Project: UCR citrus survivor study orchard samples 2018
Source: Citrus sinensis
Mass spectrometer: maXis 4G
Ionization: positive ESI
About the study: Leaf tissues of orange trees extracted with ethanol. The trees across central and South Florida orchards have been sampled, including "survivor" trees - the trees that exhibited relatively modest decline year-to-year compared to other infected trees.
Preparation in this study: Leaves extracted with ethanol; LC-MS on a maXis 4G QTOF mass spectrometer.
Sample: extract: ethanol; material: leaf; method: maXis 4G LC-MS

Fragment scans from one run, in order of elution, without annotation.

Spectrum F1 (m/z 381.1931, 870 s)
{"mz": [97.0661,123.0382,125.0217,137.0607,169.0489,180.1443,182.0876,193.0808,195.0956,196.0693,197.0815,207.1357,209.0825,216.0760,221.1195,225.0785,226.9500,227.1259,235.1444,239.0819,239.1262,245.0204,246.0947,247.0862,257.0840,265.1451,275.0485,285.1457,313.1474,314.1443,314.2001,321.1648,379.1809,379.2084,379.2702,381.1898],
 "intensity": [0.13,0.24,0.11,0.14,0.22,0.13,0.14,0.15,0.18,0.16,0.20,0.11,0.11,0.15,0.11,0.11,0.12,0.11,0.15,0.12,0.11,0.12,0.16,0.15,0.51,0.16,0.11,0.15,1.00,0.18,0.12,0.13,0.36,0.33,0.11,0.58]}

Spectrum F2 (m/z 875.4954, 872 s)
{"mz": [170.9823,182.9747,200.9589,216.9239,226.9517,228.9771,262.2287,270.9864,292.8626,293.0988,320.8763,329.0249,330.0289,331.0250,345.0176,350.2731,365.1297,371.1997,374.9864,393.0555,414.9729,418.3386,459.3161,499.2597,556.8653,595.2654,597.2676,598.2679,605.2403,606.2486,635.2080,637.2233,808.0333,872.5040,873.4192,875.4988],
 "intensity": [0.04,0.03,0.04,0.07,0.04,0.08,0.03,0.15,0.03,0.03,0.04,0.08,0.04,0.04,0.05,0.05,0.04,0.04,0.04,0.03,0.03,0.03,0.04,0.03,0.03,0.03,0.19,0.07,0.20,0.10,0.04,0.04,0.04,0.03,0.05,1.00]}

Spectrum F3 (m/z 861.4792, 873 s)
{"mz": [123.0424,142.9391,144.1103,168.9547,182.9697,198.9619,199.9661,210.9654,226.9541,240.9722,249.0014,252.9783,270.9869,271.9911,273.9906,288.9969,301.2077,323.1941,329.0294,377.1876,428.2053,481.3302,503.2948,525.2642,562.2616,583.2516,584.2614,585.2507,605.2408,606.2365,607.2393,644.0046,826.0842,858.1791,858.6149,861.4809],
 "intensity": [0.01,0.01,0.01,0.01,0.01,0.02,0.01,0.01,0.01,0.01,0.02,0.01,0.05,0.01,0.01,0.03,0.02,0.02,0.10,0.01,0.01,0.01,0.01,0.01,0.01,0.13,0.04,0.01,0.15,0.05,0.03,0.01,0.01,0.01,0.01,1.00]}

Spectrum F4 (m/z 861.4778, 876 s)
{"mz": [136.9771,176.9983,182.9705,216.9047,226.9505,228.9777,237.1160,252.9750,270.9850,271.9925,272.9854,288.9965,301.0112,302.2100,306.8930,314.9726,323.1928,325.2121,329.0280,339.2970,345.0195,348.9643,451.1558,503.2900,543.9208,583.2515,584.2549,585.2697,605.2385,606.2281,606.2629,607.2527,639.4997,789.5154,833.2734,861.4781],
 "intensity": [0.01,0.01,0.02,0.01,0.02,0.02,0.02,0.02,0.05,0.03,0.02,0.04,0.01,0.02,0.02,0.01,0.03,0.02,0.19,0.01,0.01,0.01,0.02,0.01,0.01,0.15,0.05,0.02,0.10,0.02,0.01,0.04,0.03,0.01,0.01,1.00]}

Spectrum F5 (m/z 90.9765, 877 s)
{"mz": [79.0008,79.0197,79.9970,83.9958,88.0040,89.0028],
 "intensity": [0.09,0.09,0.14,0.18,1.00,0.13]}

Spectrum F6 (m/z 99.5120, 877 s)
{"mz": [78.9984,79.9970,83.9974,84.9432,84.9935,87.0011,88.0044,88.0556,89.0008,93.0014,96.0086,97.0094,97.0845,98.0092],
 "intensity": [0.11,0.06,0.05,0.05,0.05,0.11,0.65,0.07,0.29,0.05,0.05,1.00,0.05,0.10]}

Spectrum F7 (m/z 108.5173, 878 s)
{"mz": [87.0051,88.0029,96.0074,97.0100,97.1320,98.0124,107.0158],
 "intensity": [0.50,0.41,1.00,0.66,0.10,0.44,0.22]}

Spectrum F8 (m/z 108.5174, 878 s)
{"mz": [77.9991,78.9994,79.9448,80.0577,82.9983,85.0071,85.0405,86.0050,87.0033,87.0581,88.0041,90.9457,94.0111,95.9459,96.0088,97.0107,97.9834,98.0135,98.9366,98.9578,99.9426,100.0136,105.0133,106.0146],
 "intensity": [0.22,0.06,0.03,0.03,0.07,0.04,0.03,0.06,1.00,0.04,0.15,0.05,0.16,0.04,0.82,0.28,0.03,0.32,0.04,0.03,0.06,0.05,0.04,0.18]}

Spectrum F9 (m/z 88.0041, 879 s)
{"mz": [77.0005,77.9982,78.9980,81.9352,82.9974,85.0084,86.0049,88.0056],
 "intensity": [0.10,1.00,0.15,0.17,0.21,0.07,0.71,0.13]}

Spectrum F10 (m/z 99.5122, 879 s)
{"mz": [77.9992,78.9984,79.9966,83.9960,87.0039,88.0042,89.0014,93.0015,96.0094,97.0092,98.0075],
 "intensity": [0.05,0.25,0.06,0.04,0.35,0.39,0.10,0.04,0.12,1.00,0.18]}

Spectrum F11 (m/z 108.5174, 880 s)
{"mz": [77.9988,81.9380,82.9974,85.0068,86.0075,87.0040,88.0046,95.0124,96.0087,98.0114,99.0130,105.0151],
 "intensity": [0.19,0.03,0.02,0.05,0.09,1.00,0.07,0.06,0.62,0.08,0.06,0.11]}

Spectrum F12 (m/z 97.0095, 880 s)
{"mz": [77.9971,79.0019,86.0063,87.0038,88.0046,97.0073],
 "intensity": [0.13,0.15,0.12,1.00,0.63,0.11]}

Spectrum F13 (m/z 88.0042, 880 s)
{"mz": [77.9970,79.0017,82.9951,85.0052,86.0057],
 "intensity": [1.00,0.53,0.47,0.41,0.50]}

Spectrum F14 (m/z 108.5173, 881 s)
{"mz": [77.9988,81.9369,82.9976,86.0049,87.0038,90.9468,95.0117,96.0092,97.0083,98.0140,99.0135,105.0146],
 "intensity": [0.29,0.03,0.04,0.12,1.00,0.03,0.06,0.55,0.03,0.03,0.02,0.04]}

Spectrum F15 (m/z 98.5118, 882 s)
{"mz": [77.9982,79.0162,82.9957,86.0256,87.0038,87.0702,87.1130,88.0047,89.0029,96.0094,97.0085],
 "intensity": [0.18,0.02,0.07,0.03,1.00,0.02,0.03,0.20,0.03,0.78,0.13]}

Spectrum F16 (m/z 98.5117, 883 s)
{"mz": [77.9985,82.9957,86.0050,87.0038,88.0048,88.0228,96.0085,97.0093],
 "intensity": [0.17,0.24,0.04,1.00,0.03,0.03,0.64,0.03]}

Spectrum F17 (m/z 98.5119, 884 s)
{"mz": [77.9981,82.9944,87.0035,88.0049,96.0095,97.0091],
 "intensity": [0.22,0.05,1.00,0.09,0.49,0.04]}

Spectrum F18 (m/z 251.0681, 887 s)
{"mz": [109.9871,111.9833,123.0451,163.9406,167.9174,168.9116,168.9357,171.0476,172.9902,180.0110,189.8748,194.0417,195.0696,198.9312,200.0457,201.0524,205.8693,208.9132,211.0352,216.9053,216.9592,218.0622,218.9356,220.9116,221.0668,221.8969,222.9662,225.0659,226.8055,226.9186,228.9462,229.0872,241.0876,251.0692],
 "intensity": [0.18,0.25,0.11,0.08,0.11,0.10,0.11,0.17,0.17,0.21,0.09,0.11,0.33,0.18,0.10,0.20,0.14,0.10,0.08,0.14,0.10,0.21,0.12,0.14,0.15,0.10,0.14,0.18,0.18,0.22,0.08,0.26,0.23,1.00]}

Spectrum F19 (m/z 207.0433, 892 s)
{"mz": [84.9592,86.9346,102.9684,109.1031,113.9858,119.9648,125.9889,126.9534,126.9674,128.9514,143.9988,146.9281,146.9610,147.9587,148.9751,152.0325,159.0481,161.1155,162.0096,167.9707,171.0802,172.9647,173.9802,176.9793,177.9666,179.8803,184.0555,185.0604,189.0711,192.0936,194.0480,198.0395,201.0448,205.2507,207.0438],
 "intensity": [0.87,0.13,0.19,0.16,0.20,0.13,1.00,0.10,0.14,0.26,0.42,0.11,0.21,0.09,0.18,0.21,0.19,0.14,0.21,0.17,0.13,0.18,0.10,0.22,0.29,0.19,0.17,0.25,0.22,0.11,0.14,0.14,0.11,0.10,0.52]}

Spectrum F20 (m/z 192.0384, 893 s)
{"mz": [79.0558,102.9457,109.9203,122.9688,128.9513,129.0727,129.9506,131.0506,135.0503,140.0253,146.9620,146.9836,148.9904,149.9403,151.9516,156.0917,164.9439,167.9555,168.9477,169.0665,170.0233,172.0272,177.0399,178.0442,185.0635,186.0051,189.0575,190.0346,192.0378],
 "intensity": [0.15,0.14,0.12,0.18,1.00,0.14,0.18,0.12,0.31,0.15,0.46,0.13,0.34,0.14,0.12,0.13,0.15,0.21,0.13,0.13,0.12,0.27,0.23,0.17,0.33,0.17,0.26,0.12,0.49]}

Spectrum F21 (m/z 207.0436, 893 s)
{"mz": [84.9593,113.9641,125.9836,126.9542,128.9499,131.9765,141.9962,143.9791,143.9993,146.9591,150.0515,150.1389,152.0005,153.9581,155.0673,157.0647,162.0096,163.9444,167.0147,167.0318,173.9788,175.0975,178.9934,183.0802,184.9518,185.0581,187.0323,187.0621,188.0430,194.0516,198.9411,200.0385,201.0429],
 "intensity": [1.00,0.26,0.57,0.14,0.42,0.17,0.16,0.16,0.47,0.19,0.16,0.20,0.18,0.18,0.16,0.14,0.30,0.16,0.23,0.19,0.21,0.22,0.18,0.16,0.20,0.19,0.26,0.16,0.26,0.15,0.14,0.15,0.16]}

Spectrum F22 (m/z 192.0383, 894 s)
{"mz": [81.0667,114.9477,115.9574,128.0599,128.9475,131.0545,132.0562,146.0324,146.9601,152.0423,153.0020,155.0870,156.9964,160.0138,160.0454,162.0442,164.9866,168.0305,171.0450,173.0878,174.0865,176.0627,176.0816,181.0326,185.0604,185.1027,185.9694,190.0686,192.0351],
 "intensity": [0.28,0.27,0.51,0.44,1.00,0.37,0.28,0.28,0.72,0.54,0.35,0.31,0.40,0.52,0.31,0.51,0.60,0.28,0.51,0.28,0.42,0.28,0.27,0.49,0.57,0.44,0.28,0.31,0.51]}

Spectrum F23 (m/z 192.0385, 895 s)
{"mz": [84.9590,86.0350,105.9638,110.0145,116.0691,128.0647,128.9500,134.0469,139.1145,141.0742,146.9707,149.9528,149.9858,159.0396,160.0195,161.0653,162.9738,164.9857,169.0224,169.0625,170.9751,172.0315,173.0447,181.0309,181.9883,185.0601,189.0588,190.0333,190.0561,192.0369],
 "intensity": [0.28,0.17,0.30,0.19,0.19,0.36,1.00,0.15,0.14,0.16,0.46,0.19,0.15,0.31,0.36,0.21,0.15,0.41,0.19,0.22,0.35,0.77,0.17,0.17,0.18,0.46,0.27,0.15,0.17,0.19]}

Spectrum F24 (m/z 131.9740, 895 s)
{"mz": [80.9935,84.0454,85.0852,86.0986,88.0128,90.8947,90.9765,98.9508,107.9500,113.0223,113.9619,115.9376,116.9739,117.9377,118.0215,118.0771,118.9832,120.9626,121.0168,121.9631,122.0191,125.9826,126.9724,126.9982,128.9518,131.9751],
 "intensity": [0.27,0.18,0.27,0.38,0.19,0.16,0.15,0.16,0.13,0.11,0.60,0.06,0.19,0.16,0.26,0.15,0.11,0.26,0.14,0.09,1.00,0.12,0.18,0.15,0.14,0.11]}

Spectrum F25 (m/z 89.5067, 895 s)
{"mz": [77.9987,82.9962,86.0062,87.0038],
 "intensity": [0.20,0.06,0.03,1.00]}

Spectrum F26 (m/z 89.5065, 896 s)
{"mz": [77.9986,82.9964,87.0040],
 "intensity": [0.22,0.03,1.00]}

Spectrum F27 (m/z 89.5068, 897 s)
{"mz": [77.0004,77.9985,81.9368,82.9958,86.0064,87.0041,88.0030],
 "intensity": [0.06,0.25,0.11,0.09,0.19,1.00,0.12]}

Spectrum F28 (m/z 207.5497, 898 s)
{"mz": [84.9584,85.9638,95.0858,98.9584,113.9603,118.9707,128.9496,131.9731,141.9889,143.9814,144.8644,145.1028,153.0711,156.0588,159.0252,166.9111,167.9662,169.0659,174.0524,184.9901,185.0607,185.0976,186.0682,187.0450,187.0800,191.0551,194.8858,197.0550,200.0426,201.0527],
 "intensity": [0.78,0.37,0.43,0.38,0.41,0.69,0.82,0.35,0.83,0.35,0.36,0.37,0.36,0.52,0.41,0.46,0.37,0.56,0.38,0.40,1.00,0.71,0.47,0.38,0.51,0.41,0.38,0.38,0.69,0.35]}

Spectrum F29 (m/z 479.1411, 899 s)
{"mz": [251.0676,252.0720,269.0785],
 "intensity": [1.00,0.12,0.13]}

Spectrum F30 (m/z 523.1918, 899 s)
{"mz": [169.0677,187.0391,200.0416,213.0527,215.0730,228.0725,229.0483,229.0876,242.8784,243.0639,243.1069,245.1239,246.9681,259.0945,265.0836,266.0879,267.0986,274.0521,281.0322,281.0773,282.0747,299.0159,299.0949,306.0337,342.9470,358.0175,393.1034,401.0984,416.1142,420.1411,456.7715,483.1424,489.4148,492.1607,499.1590,507.5044],
 "intensity": [0.04,0.04,0.04,0.07,0.04,0.04,0.05,0.04,0.04,0.10,0.05,0.04,0.04,0.07,1.00,0.12,0.24,0.04,0.04,0.73,0.07,0.04,0.14,0.04,0.04,0.04,0.05,0.04,0.07,0.04,0.04,0.05,0.04,0.04,0.04,0.06]}

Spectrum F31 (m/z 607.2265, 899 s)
{"mz": [213.0573,229.0852,243.0602,243.1745,281.0792,345.2368,346.2418,349.1404,350.1451,351.1378,386.1127],
 "intensity": [0.02,0.03,0.02,0.03,0.05,0.05,0.10,1.00,0.22,0.02,0.02]}

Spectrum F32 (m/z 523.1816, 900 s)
{"mz": [137.0070,146.9896,182.9745,195.0658,201.0773,211.0717,213.0594,214.0649,229.0886,243.0624,250.9353,257.0824,258.9656,259.0956,265.0844,266.0898,267.0296,267.1015,268.0952,276.9804,281.0787,296.1062,299.0896,326.1489,357.4319,362.0934,393.1558,394.1092,401.0331,401.1211,403.1340,408.0964,413.0468,416.0698,422.7237,498.4813],
 "intensity": [0.03,0.04,0.03,0.04,0.05,0.03,0.04,0.05,0.06,0.06,0.04,0.03,0.04,0.07,1.00,0.19,0.03,0.30,0.06,0.03,0.61,0.04,0.09,0.04,0.04,0.03,0.03,0.03,0.04,0.05,0.04,0.04,0.04,0.05,0.03,0.03]}

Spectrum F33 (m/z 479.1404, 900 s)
{"mz": [159.0392,213.0576,251.0681,252.0735,269.0794,292.0926,362.1045],
 "intensity": [0.02,0.02,1.00,0.14,0.18,0.02,0.03]}

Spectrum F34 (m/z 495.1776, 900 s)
{"mz": [187.0430,192.9942,213.0537,214.0608,216.0652,238.1440,241.9713,243.0680,251.0668,251.1228,252.0718,253.0745,265.0844,266.0866,267.1012,268.1011,269.0848,273.0776,285.0199,285.1102,293.7037,318.7456,343.0331,347.1183,353.0385,366.2226,370.0866,377.0117,378.1407,385.0852,394.0896,398.1334,450.8167,457.9648,463.9509,464.0296],
 "intensity": [0.04,0.04,0.10,0.04,0.04,0.04,0.05,0.07,0.67,0.04,0.07,0.06,1.00,0.39,0.85,0.12,0.07,0.07,0.07,0.07,0.04,0.04,0.04,0.04,0.04,0.05,0.05,0.04,0.05,0.07,0.05,0.05,0.04,0.04,0.04,0.06]}

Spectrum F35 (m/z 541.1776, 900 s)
{"mz": [213.0506,281.0790,282.0801,283.0911,299.0881,300.0982],
 "intensity": [0.02,1.00,0.18,0.02,0.19,0.03]}

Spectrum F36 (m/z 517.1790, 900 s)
{"mz": [190.8676,201.0521,204.8990,205.0475,213.0541,217.0491,218.0542,228.0791,229.0853,243.0670,243.1027,258.0902,259.0681,259.0978,259.1652,260.0992,267.0963,271.0439,275.0899,281.0725,288.0756,328.0894,347.0225,363.7298,394.1435,400.2934,401.1031,409.1252,410.1024,474.4626,474.5547,474.9284,478.9104,488.1223,492.9526,515.6276],
 "intensity": [0.03,0.03,0.04,0.04,0.04,0.03,0.05,0.05,0.13,0.16,0.13,0.03,0.10,1.00,0.05,0.21,0.03,0.04,0.03,0.03,0.03,0.04,0.04,0.03,0.03,0.03,0.04,0.06,0.03,0.03,0.04,0.04,0.03,0.06,0.04,0.03]}

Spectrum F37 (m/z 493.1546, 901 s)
{"mz": [93.0569,120.9157,156.9796,175.0379,182.0709,213.0524,229.0566,229.0830,245.1189,251.0669,252.1725,264.9432,265.0835,265.1611,266.0876,267.0557,267.1004,268.1048,269.0841,275.0693,279.0803,285.0968,300.9174,304.0382,313.9848,321.2090,337.1064,358.8379,377.8393,378.0945,386.0999,402.1208,439.7530,441.2827,447.0616,451.7436],
 "intensity": [0.04,0.04,0.04,0.03,0.04,0.05,0.04,0.06,0.04,0.59,0.03,0.04,1.00,0.03,0.14,0.05,0.48,0.12,0.11,0.05,0.06,0.05,0.04,0.04,0.03,0.03,0.04,0.03,0.04,0.04,0.07,0.04,0.04,0.04,0.04,0.03]}

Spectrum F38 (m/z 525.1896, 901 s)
{"mz": [116.1534,161.1365,168.0669,176.0397,185.0578,200.0411,201.0934,213.0501,223.0645,228.0352,228.0766,259.0946,265.0095,265.0842,266.0903,267.0594,267.0988,268.1005,279.8808,281.0793,282.0804,282.1651,283.0822,285.0390,285.0847,299.0887,336.8901,375.1643,377.0240,408.0447,411.1178,413.1499,432.2403,457.4017,473.5195,487.0416],
 "intensity": [0.03,0.03,0.03,0.02,0.05,0.03,0.03,0.07,0.02,0.03,0.03,0.03,0.04,1.00,0.28,0.03,0.39,0.04,0.05,0.73,0.13,0.04,0.05,0.03,0.03,0.11,0.03,0.03,0.04,0.03,0.03,0.03,0.03,0.03,0.03,0.03]}

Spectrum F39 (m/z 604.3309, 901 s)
{"mz": [125.0614,126.0583,213.0561,214.0594,243.0687,243.1727,259.0938,281.0771,299.0877,327.1581,331.0457,345.2406,346.2425,349.1418,350.1445,371.1023,374.0055,491.1419],
 "intensity": [0.03,0.03,0.07,0.03,0.03,0.14,0.02,0.09,0.04,0.05,0.02,0.87,0.18,1.00,0.23,0.04,0.06,0.04]}

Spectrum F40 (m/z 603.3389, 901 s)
{"mz": [81.0308,123.1215,125.0556,157.0638,163.0735,163.1495,183.0991,213.0546,228.0776,229.0867,237.8340,239.0832,243.0667,243.1715,245.1801,248.9881,259.0980,276.9484,281.0823,303.0541,317.0486,325.7560,327.1570,327.8246,331.0415,336.9963,345.2397,346.2427,347.2497,349.1414,350.1460,355.0516,362.0649,415.4164,464.5216,540.8916],
 "intensity": [0.07,0.03,0.10,0.03,0.03,0.08,0.13,0.11,0.07,0.03,0.03,0.03,0.06,0.26,0.05,0.03,0.09,0.03,0.12,0.03,0.06,0.03,0.07,0.03,0.04,0.04,0.95,0.22,0.08,1.00,0.07,0.03,0.03,0.03,0.04,0.03]}
